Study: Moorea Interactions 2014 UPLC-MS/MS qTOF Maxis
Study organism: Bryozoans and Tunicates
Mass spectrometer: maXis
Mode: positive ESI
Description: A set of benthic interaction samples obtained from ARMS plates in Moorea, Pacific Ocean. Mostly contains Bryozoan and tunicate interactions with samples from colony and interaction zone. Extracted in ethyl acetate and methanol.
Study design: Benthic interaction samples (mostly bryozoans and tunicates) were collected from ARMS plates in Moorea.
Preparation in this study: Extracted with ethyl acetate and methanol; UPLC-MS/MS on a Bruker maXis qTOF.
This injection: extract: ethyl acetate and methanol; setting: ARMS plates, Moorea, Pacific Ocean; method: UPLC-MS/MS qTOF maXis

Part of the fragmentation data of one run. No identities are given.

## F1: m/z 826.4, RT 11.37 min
826.5 (100), 226.9 (38), 687.3 (35), 161.1 (28), 420.8 (27), 823.5 (25), 162.1 (24), 430.8 (22), 823.6 (21), 155.0 (20), 165.0 (20), 229.0 (20), 146.1 (19), 760.3 (19), 620.4 (19), 252.1 (18), 758.3 (18), 166.1 (18), 307.1 (18), 362.9 (18), 164.1 (18), 117.1 (17)

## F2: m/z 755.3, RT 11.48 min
619.4 (100), 620.4 (42), 753.5 (26), 158.9 (22), 685.3 (21), 226.9 (16), 686.3 (14), 621.4 (14), 249.2 (12), 359.2 (12), 620.2 (12), 366.8 (11), 361.2 (11), 617.4 (11), 755.4 (11), 362.2 (11), 269.2 (10), 391.6 (10), 533.7 (10), 622.4 (10), 755.5 (10), 278.2 (10)

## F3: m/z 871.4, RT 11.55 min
430.8 (100), 226.9 (82), 869.6 (68), 871.4 (62), 515.8 (54), 122.1 (52), 55.7 (48), 464.7 (48), 237.1 (44), 185.1 (42), 531.3 (42), 323.4 (41), 713.4 (41), 400.0 (40), 618.6 (40), 158.9 (39), 466.8 (39), 732.3 (39), 59.8 (38), 713.9 (37), 867.5 (37), 867.3 (36)

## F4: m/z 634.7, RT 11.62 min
226.9 (100), 158.9 (12), 362.8 (12), 264.2 (10), 408.2 (9), 633.2 (9), 257.1 (8), 271.1 (8), 634.4 (8), 193.0 (8), 129.2 (7), 337.1 (7), 223.1 (7), 473.3 (7), 226.9 (7), 157.1 (7), 632.3 (7), 221.1 (7), 327.1 (7), 311.2 (7), 146.1 (6), 552.3 (6)

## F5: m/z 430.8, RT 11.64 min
158.9 (100), 311.2 (53), 226.9 (39), 159.0 (32), 263.1 (27), 431.2 (26), 123.0 (26), 273.1 (26), 161.1 (25), 62.2 (24), 77.2 (24), 429.2 (24), 375.2 (23), 429.1 (22), 320.1 (21), 297.0 (21), 431.1 (19), 160.9 (18), 341.1 (18), 346.2 (18), 91.1 (17), 239.0 (17)

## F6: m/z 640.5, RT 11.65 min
640.5 (100), 356.3 (40), 158.9 (28), 88.1 (22), 311.2 (22), 638.4 (20), 583.4 (19), 637.9 (18), 508.2 (18), 304.1 (17), 369.0 (17), 442.2 (16), 352.8 (16), 449.3 (16), 532.7 (16), 583.4 (16), 371.1 (15), 413.2 (15), 139.0 (14), 283.2 (14), 362.8 (14), 222.1 (14)

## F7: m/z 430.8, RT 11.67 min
158.9 (100), 226.9 (57), 411.5 (33), 111.1 (29), 193.0 (27), 133.0 (25), 153.5 (24), 322.8 (24), 335.1 (22), 431.2 (22), 191.0 (21), 216.2 (21), 248.5 (20), 372.2 (20), 91.0 (20), 255.1 (20), 311.2 (20), 371.2 (20), 429.2 (19), 277.1 (19), 312.2 (19), 348.9 (17)

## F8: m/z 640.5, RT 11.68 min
640.5 (100), 311.2 (39), 637.4 (32), 356.3 (29), 640.3 (23), 640.4 (22), 205.0 (18), 291.1 (17), 111.9 (17), 270.9 (16), 578.4 (16), 603.5 (16), 283.2 (16), 527.4 (16), 253.1 (16), 261.1 (16), 299.9 (16), 417.1 (16), 333.1 (15), 604.2 (15), 638.4 (15), 304.1 (14)

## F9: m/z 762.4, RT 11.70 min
184.0 (100), 760.3 (45), 226.9 (37), 762.4 (36), 462.3 (21), 295.8 (21), 704.3 (20), 270.9 (18), 698.4 (18), 185.0 (18), 139.0 (17), 158.9 (17), 216.9 (17), 294.9 (17), 218.1 (17), 436.2 (17), 725.2 (17), 703.3 (17), 538.5 (16), 198.9 (16), 318.1 (16), 622.4 (16)

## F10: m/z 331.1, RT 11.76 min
331.1 (100), 329.1 (63), 216.1 (47), 183.7 (46), 329.1 (40), 266.5 (36), 123.1 (31), 91.0 (31), 263.1 (23), 130.0 (21)

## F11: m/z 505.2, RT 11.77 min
505.2 (100), 503.2 (43), 503.3 (34), 505.2 (30), 371.1 (28), 131.0 (24), 191.1 (22), 333.2 (21), 500.0 (21), 503.7 (21), 402.8 (20), 445.2 (20), 363.1 (20), 459.3 (19), 253.1 (19), 390.8 (18), 437.1 (18), 413.8 (17), 449.3 (17), 235.0 (17), 158.9 (16), 440.2 (16)

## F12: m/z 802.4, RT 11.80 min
226.9 (100), 184.0 (85), 802.4 (68), 802.4 (56), 48.0 (50), 733.3 (42), 766.3 (40), 158.9 (39), 362.8 (39), 665.4 (36), 450.6 (35), 104.1 (34), 799.4 (34), 152.0 (34), 802.5 (34), 433.1 (32), 618.4 (32), 261.0 (31), 389.2 (31), 465.1 (30), 541.4 (30), 798.5 (30)

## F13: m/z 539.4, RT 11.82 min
539.4 (100), 226.9 (29), 200.9 (23), 438.5 (23), 256.2 (21), 271.0 (20), 466.9 (20), 140.1 (19), 261.6 (19), 539.4 (19), 502.2 (18), 311.2 (17), 123.1 (17), 135.0 (17), 230.9 (17), 465.6 (17), 371.8 (16), 182.0 (16), 537.2 (16), 269.2 (15), 537.3 (15), 404.7 (14)

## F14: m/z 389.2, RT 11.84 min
389.2 (100), 389.1 (44), 73.1 (32), 179.1 (25), 360.2 (25), 387.1 (25), 122.1 (23), 333.0 (23), 131.2 (22), 387.1 (22), 178.9 (21), 385.1 (21), 255.1 (20), 296.2 (20), 277.1 (19), 202.0 (19), 193.0 (18), 253.1 (16), 358.1 (16), 205.1 (16), 298.1 (15), 328.3 (15)

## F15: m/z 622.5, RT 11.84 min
622.5 (100), 338.3 (43), 226.9 (39), 158.9 (38), 311.2 (33), 339.3 (33), 216.9 (30), 619.3 (28), 339.3 (27), 409.2 (25), 619.2 (23), 498.6 (23), 431.8 (22), 119.0 (22), 133.0 (22), 561.9 (22), 490.7 (21), 376.9 (21), 434.8 (21), 159.9 (20), 437.1 (20), 524.7 (20)

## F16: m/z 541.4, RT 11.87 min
539.4 (100), 226.9 (65), 513.9 (58), 135.0 (55), 226.9 (49), 541.3 (49), 256.2 (48), 223.0 (46), 541.4 (45), 539.4 (39), 267.9 (38), 284.2 (38), 217.0 (37), 225.6 (37), 99.9 (36), 158.9 (36), 404.2 (36), 541.2 (34), 399.5 (33), 539.2 (33), 541.4 (33), 193.0 (32)

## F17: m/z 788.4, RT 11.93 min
729.3 (100), 731.3 (85), 732.3 (85), 407.2 (70), 362.9 (70), 158.9 (60), 730.3 (54), 788.4 (52), 729.4 (49), 226.9 (47), 731.4 (45), 184.0 (44), 650.4 (42), 605.4 (41), 786.4 (40), 166.8 (38), 434.0 (38), 447.8 (36), 733.3 (36), 183.9 (36), 550.7 (35), 147.0 (34)

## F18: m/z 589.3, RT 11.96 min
589.3 (100), 589.5 (45), 226.9 (35), 487.3 (27), 568.9 (26), 183.5 (25), 96.1 (25), 237.1 (25), 377.1 (24), 249.0 (23), 221.1 (23), 283.2 (23), 194.7 (22), 206.1 (22), 589.2 (22), 587.3 (21), 173.9 (20), 285.2 (20), 429.0 (20), 532.1 (20), 91.0 (19), 175.0 (19)

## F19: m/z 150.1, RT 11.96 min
135.1 (100), 134.1 (71), 91.0 (49), 133.0 (48), 132.0 (44), 121.1 (43), 106.0 (39), 118.0 (37), 121.1 (37), 62.4 (35), 136.1 (35), 119.0 (34), 49.5 (29), 51.3 (29), 130.0 (29), 123.1 (27), 150.1 (20), 137.1 (13)

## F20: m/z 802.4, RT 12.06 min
226.9 (100), 268.9 (44), 362.8 (40), 199.1 (38), 743.3 (35), 251.1 (34), 253.1 (29), 744.3 (29), 211.7 (28), 638.7 (28), 140.7 (28), 311.9 (27), 53.6 (26), 171.1 (26), 208.0 (26), 294.9 (26), 479.2 (26), 537.3 (26), 77.2 (25), 181.8 (25), 277.1 (25), 95.4 (24)

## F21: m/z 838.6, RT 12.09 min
362.8 (100), 430.8 (83), 226.9 (39), 498.8 (31), 566.8 (18), 838.6 (15), 767.3 (14), 158.9 (14), 250.1 (12), 144.0 (12), 185.1 (12), 194.0 (11), 245.6 (11), 363.8 (11), 379.8 (11), 406.2 (11), 184.0 (11), 431.2 (11), 323.1 (11), 455.7 (11), 599.4 (11), 226.7 (10)

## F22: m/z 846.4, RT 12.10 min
226.9 (100), 846.4 (55), 846.5 (41), 155.1 (29), 306.2 (29), 438.9 (28), 266.9 (28), 305.6 (26), 52.4 (26), 773.3 (26), 216.1 (25), 335.1 (25), 707.3 (25), 795.3 (25), 231.3 (25), 266.1 (25), 838.1 (25), 441.0 (24), 539.2 (24), 411.2 (23), 430.8 (23), 736.3 (23)

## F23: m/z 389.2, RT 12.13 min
389.2 (100), 135.0 (31), 279.1 (31), 389.1 (29), 120.9 (28), 319.1 (27), 123.9 (24), 389.2 (24), 255.1 (24), 211.1 (23), 247.1 (23), 121.9 (22), 123.0 (22), 295.2 (22), 262.4 (21), 121.1 (20), 254.0 (20), 71.3 (19), 291.1 (19), 369.1 (19), 345.2 (19), 374.4 (19)

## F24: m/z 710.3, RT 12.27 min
226.9 (100), 667.3 (65), 185.0 (56), 705.4 (53), 135.0 (47), 75.4 (45), 405.2 (45), 569.4 (44), 295.0 (43), 333.2 (42), 607.3 (42), 253.0 (41), 608.2 (41), 362.2 (40), 235.1 (39), 430.8 (39), 164.0 (38), 184.0 (38), 228.9 (38), 255.2 (38), 333.2 (38), 446.3 (37)

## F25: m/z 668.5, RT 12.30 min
226.9 (100), 668.5 (98), 362.8 (45), 666.4 (44), 666.5 (44), 465.1 (42), 263.1 (34), 221.1 (32), 666.5 (32), 498.8 (31), 547.0 (31), 599.2 (31), 664.3 (31), 604.6 (31), 599.4 (30), 532.9 (29), 311.2 (29), 422.8 (29), 417.3 (27), 668.4 (27), 87.5 (26), 294.1 (26)

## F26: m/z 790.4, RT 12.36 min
790.4 (100), 226.9 (96), 731.3 (87), 729.3 (53), 730.3 (48), 146.9 (47), 184.0 (37), 732.3 (36), 363.2 (30), 559.3 (26), 788.4 (25), 381.1 (25), 733.3 (24), 186.0 (22), 606.3 (22), 708.4 (21), 732.3 (21), 790.3 (21), 360.8 (21), 432.8 (20), 519.8 (20), 224.7 (20)

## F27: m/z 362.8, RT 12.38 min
158.9 (100), 226.9 (90), 361.1 (42), 91.0 (35), 363.2 (30), 227.9 (20), 88.4 (19), 318.2 (19), 194.0 (19), 118.2 (18), 274.2 (18), 293.1 (18), 307.1 (18), 361.2 (18), 165.1 (18), 66.9 (17), 165.0 (17), 192.5 (17), 277.1 (17), 107.7 (16), 233.1 (16), 360.1 (16)

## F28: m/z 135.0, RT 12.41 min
106.0 (100), 121.1 (87), 120.1 (77), 107.0 (54), 119.0 (39), 120.7 (33), 93.0 (24), 52.8 (13)

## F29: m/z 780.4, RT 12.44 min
184.0 (100), 226.9 (46), 362.8 (46), 778.4 (41), 98.9 (40), 714.4 (40), 361.2 (39), 335.0 (38), 389.2 (38), 225.1 (37), 780.4 (37), 175.0 (36), 457.3 (35), 303.1 (34), 589.7 (34), 641.5 (34), 79.5 (33), 158.9 (33), 270.9 (33), 122.1 (32), 434.8 (32), 641.4 (32)

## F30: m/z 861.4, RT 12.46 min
861.4 (100), 226.9 (81), 430.8 (72), 859.4 (72), 790.4 (64), 146.1 (49), 859.5 (49), 121.1 (48), 300.1 (48), 167.6 (47), 298.0 (47), 261.1 (45), 614.9 (45), 385.0 (45), 361.2 (40), 563.4 (40), 62.3 (40), 134.8 (40), 589.3 (40), 702.7 (40), 858.4 (40), 482.1 (38)
